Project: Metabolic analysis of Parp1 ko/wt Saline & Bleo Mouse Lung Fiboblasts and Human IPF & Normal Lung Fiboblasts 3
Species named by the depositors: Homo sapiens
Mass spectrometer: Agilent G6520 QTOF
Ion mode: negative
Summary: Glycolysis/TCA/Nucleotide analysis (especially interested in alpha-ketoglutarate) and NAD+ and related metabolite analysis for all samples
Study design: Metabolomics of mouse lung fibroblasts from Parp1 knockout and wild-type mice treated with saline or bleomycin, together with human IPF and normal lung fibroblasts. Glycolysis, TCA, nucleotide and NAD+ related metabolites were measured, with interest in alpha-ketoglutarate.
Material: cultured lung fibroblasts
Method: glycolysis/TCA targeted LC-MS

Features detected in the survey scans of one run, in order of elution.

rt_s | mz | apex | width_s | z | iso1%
114 | 846.588 | 8.8e2 | 11 | - | -
114 | 250.041 | 8.3e2 | 7 | - | -
115 | 797.535 | 6.5e2 | 9 | - | -
116 | 284.264 | 1.1e3 | 7 | - | -
116 | 271.088 | 6.9e2 | 9 | - | -
116 | 740.503 | 5.9e2 | 7 | - | -
117 | 793.542 | 1.5e3 | 8 | - | -
117 | 241.215 | 1.5e3 | 24 | - | -
117 | 554.339 | 1.4e3 | 16 | - | -
117 | 734.528 | 8.3e2 | 6 | - | -
117 | 176.985 | 6.8e2 | 20 | - | -
117 | 735.533 | 6.5e2 | 14 | - | -
118 | 263.095 | 1.2e3 | 9 | - | -
118 | 487.293 | 1.1e3 | 14 | - | -
119 | 821.570 | 1.3e3 | 8 | - | -
119 | 423.143 | 9.3e2 | 13 | - | -
119 | 235.176 | 7.8e2 | 10 | - | -
119 | 721.145 | 7.0e2 | 16 | - | -
119 | 765.531 | 6.9e2 | 5 | - | -
119 | 793.173 | 6.8e2 | 21 | - | -
119 | 422.141 | 6.8e2 | 9 | - | -
119 | 271.143 | 6.8e2 | 18 | - | -
119 | 828.566 | 6.3e2 | 8 | - | -
119 | 795.171 | 6.0e2 | 21 | - | -
119 | 794.166 | 6.0e2 | 16 | - | -
120 | 671.266 | 1.3e3 | 10 | - | -
120 | 736.531 | 7.1e2 | 13 | - | -
120 | 303.228 | 6.8e2 | 10 | - | -
120 | 582.366 | 6.3e2 | 27 | - | -
120 | 531.293 | 5.8e2 | 15 | - | -
121 | 804.573 | 1.4e3 | 8 | - | -
121 | 221.154 | 1.2e3 | 5 | - | -
121 | 219.175 | 1.0e3 | 8 | - | -
121 | 417.320 | 1.0e3 | 9 | - | -
121 | 171.101 | 9.9e2 | 32 | - | -
121 | 568.491 | 9.2e2 | 21 | - | -
121 | 780.540 | 7.9e2 | 16 | - | -
121 | 867.186 | 6.4e2 | 12 | - | -
121 | 1063.026 | 6.4e2 | 25 | - | -
122 | 223.175 | 8.5e2 | 6 | - | -
